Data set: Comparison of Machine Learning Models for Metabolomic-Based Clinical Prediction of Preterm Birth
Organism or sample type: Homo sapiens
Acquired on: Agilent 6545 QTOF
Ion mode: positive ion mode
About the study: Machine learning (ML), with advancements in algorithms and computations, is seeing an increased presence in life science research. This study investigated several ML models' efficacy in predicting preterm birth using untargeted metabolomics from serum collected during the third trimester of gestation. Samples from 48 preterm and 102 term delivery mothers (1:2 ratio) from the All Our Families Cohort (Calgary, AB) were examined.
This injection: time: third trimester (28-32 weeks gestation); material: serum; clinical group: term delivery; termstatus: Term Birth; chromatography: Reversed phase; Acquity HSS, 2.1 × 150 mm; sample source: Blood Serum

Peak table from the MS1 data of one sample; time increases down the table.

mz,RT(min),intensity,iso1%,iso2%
672.433,11.27,1.8e3,36,-
157.083,11.28,1.2e3,-,-
669.955,11.28,1.4e3,-,-
391.186,11.28,1.0e3,30,-
349.176,11.28,9.8e2,-,-
479.260,11.32,2.1e3,24,-
439.188,11.32,1.2e3,25,35
670.456,11.32,9.4e2,-,-
509.307,11.34,3.9e3,30,-
457.821,11.34,2.1e3,-,-
375.249,11.34,8.5e2,-,-
460.299,11.35,3.3e3,-,-
552.881,11.35,3.0e3,58,-
361.175,11.35,1.4e3,33,-
321.239,11.35,1.2e3,22,-
458.323,11.36,9.4e2,38,-
505.348,11.37,1.0e3,-,-
555.359,11.37,3.8e3,64,-
650.420,11.37,2.1e3,-,-
460.801,11.37,1.8e3,-,-
409.255,11.37,9.2e2,29,-
524.369,11.38,2.1e3,27,-
707.489,11.38,1.1e3,-,-
650.921,11.39,1.5e3,43,-
647.942,11.40,1.4e3,74,-
644.492,11.43,7.9e2,36,-
649.447,11.44,1.3e3,-,-
313.212,11.45,2.6e3,19,-
605.421,11.46,1.7e3,35,-
182.961,11.46,1.1e3,-,-
533.848,11.47,2.0e3,-,-
723.427,11.48,3.1e3,33,-
600.466,11.48,1.1e3,-,-
533.346,11.49,3.2e3,-,-
531.369,11.49,1.4e3,34,-
530.868,11.51,2.4e3,21,-
561.396,11.51,1.9e3,-,-
556.440,11.51,1.4e3,31,-
534.349,11.52,8.0e2,-,-
628.407,11.53,2.0e3,61,-
743.396,11.53,1.2e3,33,-
625.929,11.53,1.6e3,64,-
517.369,11.54,1.9e3,-,-
438.286,11.54,1.8e3,-,-
512.414,11.54,1.4e3,25,-
435.808,11.54,9.5e2,-,-
233.189,11.55,1.9e3,-,-
853.583,11.55,7.8e2,-,-
468.387,11.56,8.4e2,-,-
473.343,11.57,1.9e3,27,-
512.502,11.59,3.5e3,32,-
429.317,11.59,1.7e3,-,-
385.290,11.61,9.9e2,-,-
606.393,11.63,2.2e3,27,-
511.333,11.65,2.8e3,48,-
606.895,11.65,1.3e3,46,-
103.955,11.65,4.1e3,-,-
603.915,11.65,1.7e3,26,-
508.856,11.68,2.1e3,16,-
604.417,11.68,1.1e3,-,-
509.356,11.70,1.1e3,-,-
549.338,11.71,2.6e3,32,-
473.343,11.72,9.1e2,-,-
584.882,11.74,1.1e3,46,-
523.322,11.75,1.0e3,45,-
429.317,11.75,1.4e3,25,-
315.228,11.76,1.4e3,23,-
223.988,11.76,1.1e3,-,-
341.265,11.77,2.3e3,20,-
297.239,11.77,2.2e3,15,-
489.320,11.77,1.8e3,20,-
385.291,11.77,1.7e3,22,-
582.404,11.78,9.3e2,48,-
679.440,11.78,7.9e2,78,-
507.363,11.78,1.1e3,32,-
332.278,11.79,1.0e3,-,-
199.169,11.79,2.5e3,15,-
481.348,11.79,1.9e3,26,-
111.116,11.79,1.5e3,-,-
489.822,11.79,8.6e2,42,-
584.380,11.80,1.7e3,-,-
486.842,11.81,1.2e3,-,-
581.903,11.81,1.3e3,-,-
425.361,11.83,8.6e2,-,-
781.469,11.84,4.2e3,36,9
359.150,11.84,1.6e3,26,36
465.353,11.84,1.5e3,28,-
303.230,11.84,1.2e3,-,-
654.950,11.88,8.1e2,99,-
657.427,11.89,8.8e2,78,-
562.367,11.91,1.6e3,54,-
559.889,11.91,1.2e3,-,-
472.304,11.91,9.4e2,-,-
449.228,11.92,1.2e3,28,-
466.533,11.92,3.0e3,32,-
609.395,11.92,1.4e3,33,-
560.392,11.93,1.0e3,-,-
279.231,11.93,9.1e2,-,-
335.150,11.94,2.8e3,21,38
709.412,11.94,1.6e3,34,-
473.286,11.95,1.3e3,28,-
467.307,11.99,9.4e2,-,-
540.533,11.99,4.4e3,36,-
311.254,11.99,2.9e3,-,-
355.280,12.00,2.0e3,-,-
421.255,12.00,1.9e3,23,-
663.463,12.00,9.7e2,-,-
540.354,12.01,1.0e3,-,-
614.481,12.02,1.2e3,36,-
609.395,12.02,8.9e2,36,-
489.353,12.03,4.9e3,25,-
475.301,12.04,3.8e3,27,-
751.458,12.04,3.5e3,39,8
531.364,12.04,2.6e3,29,-
487.397,12.04,7.9e2,-,-
460.362,12.04,5.1e3,26,-
619.437,12.04,1.6e3,30,-
397.293,12.04,1.5e3,23,-
463.337,12.04,1.4e3,29,-
511.335,12.04,1.4e3,33,-
257.174,12.04,1.2e3,-,-
497.283,12.04,1.1e3,33,-
485.319,12.04,1.0e3,28,-
534.383,12.04,9.8e2,-,-
553.343,12.04,8.2e2,-,-
432.330,12.05,4.7e3,27,-
415.304,12.05,3.4e3,24,-
487.338,12.05,2.1e3,27,-
527.255,12.05,2.0e3,28,-
491.368,12.05,1.4e3,24,-
90.976,12.05,1.3e3,-,-
226.950,12.05,2.7e3,-,-
461.322,12.05,1.9e3,-,-
326.161,12.05,1.3e3,-,-
513.351,12.05,1.1e3,29,-
557.378,12.05,9.4e2,37,-
533.380,12.06,2.9e3,-,-
555.362,12.06,9.6e2,-,-
535.395,12.06,8.7e2,40,-
537.338,12.06,3.5e3,22,-
509.317,12.06,8.1e2,-,-
795.484,12.07,3.3e3,36,-
575.411,12.07,1.8e3,39,21
709.448,12.07,9.8e2,-,-
485.111,12.07,2.7e3,43,22
507.363,12.07,1.7e3,30,-
475.337,12.08,1.4e3,32,-
537.876,12.08,9.5e2,-,-
531.381,12.09,2.2e3,43,-
502.336,12.09,1.6e3,-,-
526.429,12.09,1.6e3,27,-
570.456,12.10,1.3e3,-,-
530.367,12.11,1.8e3,-,-
493.348,12.11,8.0e2,-,-
482.403,12.11,1.0e3,-,-
487.357,12.12,2.2e3,23,-
122.096,12.12,1.3e3,-,-
443.333,12.14,2.0e3,29,-
399.306,12.14,1.3e3,23,-
610.923,12.15,8.1e2,65,-
124.087,12.17,2.2e3,-,-
118.122,12.17,1.6e3,-,-
123.091,12.18,2.5e3,-,-
495.568,12.19,3.0e3,18,-
541.311,12.20,1.2e3,43,-
723.429,12.20,1.2e3,42,-
441.199,12.21,1.2e3,-,-
586.429,12.22,8.2e2,-,-
389.161,12.22,8.1e2,-,-
453.153,12.23,9.0e2,-,-
563.354,12.23,5.1e3,30,7
509.380,12.24,3.6e3,25,-
531.363,12.24,9.7e2,34,-
585.335,12.24,8.2e2,32,-
475.337,12.25,8.8e2,-,-
352.177,12.27,6.0e3,18,33
311.150,12.27,2.2e3,20,41
461.322,12.27,1.7e3,-,-
535.395,12.27,2.3e3,32,-
520.580,12.27,1.1e3,40,-
91.504,12.31,3.7e3,-,-
115.964,12.31,1.3e3,-,-
462.321,12.31,9.3e2,-,-
114.956,12.31,1.1e3,-,-
186.980,12.32,3.7e3,-,-
490.352,12.32,3.5e3,-,-
100.956,12.32,2.3e3,-,-
85.941,12.32,1.2e3,-,-
142.991,12.32,9.4e2,-,-
832.576,12.33,1.7e3,45,-
467.275,12.34,1.9e3,-,-
804.544,12.34,1.3e3,48,-
508.579,12.34,1.1e3,41,-
831.481,12.34,7.8e2,51,-
515.368,12.36,1.6e3,-,-
451.301,12.36,2.5e3,-,-
365.160,12.36,1.2e3,27,26
362.169,12.37,5.7e3,-,-
349.210,12.37,3.0e3,22,-
487.337,12.37,2.5e3,-,-
